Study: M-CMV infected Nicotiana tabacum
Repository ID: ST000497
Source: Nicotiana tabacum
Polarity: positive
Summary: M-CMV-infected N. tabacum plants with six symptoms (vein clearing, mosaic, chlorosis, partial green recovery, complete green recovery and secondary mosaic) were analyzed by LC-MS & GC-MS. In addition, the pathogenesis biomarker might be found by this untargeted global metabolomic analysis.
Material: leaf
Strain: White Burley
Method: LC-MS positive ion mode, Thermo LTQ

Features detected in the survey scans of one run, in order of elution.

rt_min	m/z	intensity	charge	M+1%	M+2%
5.51	520.6	5.3e4	1	35	-
5.51	789.8	4.4e4	-	-	-
5.51	775.9	3.1e4	1	73	-
5.51	684.4	2.7e4	-	-	-
5.51	705.2	2.0e4	-	-	-
5.51	779.8	1.6e4	-	-	-
5.51	714.5	1.5e4	-	-	-
5.51	674.4	1.5e4	-	-	-
5.51	961.3	1.4e4	-	-	-
5.51	349.4	1.4e4	-	-	-
5.51	369.5	6.4e4	-	-	-
5.51	905.8	5.3e4	1	73	-
5.51	963.9	5.2e4	1	59	-
5.51	852.6	4.2e4	-	-	-
5.51	880.7	3.9e4	-	-	-
5.51	847.8	3.1e4	-	-	-
5.51	878.9	2.7e4	-	-	-
5.51	783.8	2.3e4	-	-	-
5.51	707.2	2.1e4	-	-	-
5.51	956.5	2.1e4	1	53	-
5.51	840.8	2.1e4	-	-	-
5.51	792.6	2.0e4	-	-	-
5.51	745.8	1.9e4	-	-	-
5.51	286.5	1.8e4	-	-	-
5.51	982.5	1.6e4	-	-	-
5.51	998.6	1.6e4	-	-	-
5.51	393.3	1.4e4	-	-	-
5.51	773.9	1.3e4	-	-	-
5.51	752.8	1.3e4	-	-	-
5.52	601.5	6.6e4	-	-	-
5.52	654.2	6.1e4	1	49	-
5.52	384.4	4.3e4	-	-	-
5.52	781.7	3.7e4	1	75	-
5.52	554.9	3.4e4	-	-	-
5.52	600.5	3.0e4	-	-	-
5.52	646.7	2.9e4	-	-	-
5.52	862.6	2.8e4	-	-	-
5.52	958.7	2.7e4	-	-	-
5.52	816.8	2.6e4	1	58	-
5.52	385.4	2.3e4	-	-	-
5.52	768.6	2.0e4	-	-	-
5.52	583.0	2.0e4	-	-	-
5.52	689.8	1.9e4	-	-	-
5.52	832.7	1.8e4	-	-	-
5.52	885.1	1.8e4	-	-	-
5.52	970.3	1.7e4	-	-	-
5.52	439.6	1.7e4	-	-	-
5.52	737.6	1.6e4	-	-	-
5.52	785.6	1.6e4	-	-	-
5.52	362.1	1.6e4	-	-	-
5.52	445.4	1.6e4	-	-	-
5.52	427.4	1.5e4	-	-	-
5.52	415.3	1.4e4	-	-	-
5.52	686.1	1.4e4	-	-	-
5.52	584.7	1.4e4	-	-	-
5.52	736.5	1.3e4	-	-	-
5.52	974.5	1.3e4	-	-	-
5.53	423.3	4.4e4	-	-	-
5.53	677.7	3.7e4	1	52	-
5.53	848.8	3.1e4	-	-	-
5.53	424.3	2.7e4	1	44	-
5.53	539.6	2.7e4	-	-	-
5.53	933.8	2.1e4	-	-	-
5.53	502.6	1.6e4	-	-	-
5.53	691.8	1.5e4	1	61	-
5.53	673.6	1.3e4	-	-	-
5.53	370.5	5.1e4	1	33	-
5.53	852.9	4.9e4	-	-	-
5.53	723.6	4.0e4	1	31	-
5.53	671.6	3.9e4	-	-	-
5.53	326.3	3.3e4	-	-	-
5.53	646.9	2.8e4	-	-	-
5.53	328.2	2.6e4	-	-	-
5.53	899.6	2.2e4	-	-	-
5.53	546.5	1.8e4	-	-	-
5.53	844.8	1.6e4	-	-	-
5.53	585.7	1.6e4	-	-	-
5.53	949.4	1.4e4	-	-	-
5.54	681.1	6.6e4	-	-	-
5.54	667.8	2.5e4	-	-	-
5.54	662.7	2.5e4	-	-	-
5.54	375.4	2.2e4	-	-	-
5.54	332.3	1.9e4	-	-	-
5.54	918.6	1.5e4	-	-	-
5.55	760.6	5.2e4	-	-	-
5.55	679.9	4.2e4	-	-	-
5.55	685.7	3.1e4	1	69	-
5.55	863.1	1.8e4	-	-	-
5.55	610.3	1.8e4	1	58	-
5.55	841.7	1.5e4	-	-	-
5.55	647.7	5.7e4	1	51	21
5.55	288.2	3.1e4	-	-	-
5.55	836.9	2.7e4	-	-	-
5.55	877.8	2.1e4	-	-	-
5.55	665.1	1.8e4	-	-	-
5.55	672.6	1.7e4	-	-	-
5.55	811.5	1.6e4	-	-	-
5.55	399.5	1.3e4	-	-	-
5.56	912.4	6.7e4	-	-	-
5.56	887.6	5.0e4	-	-	-
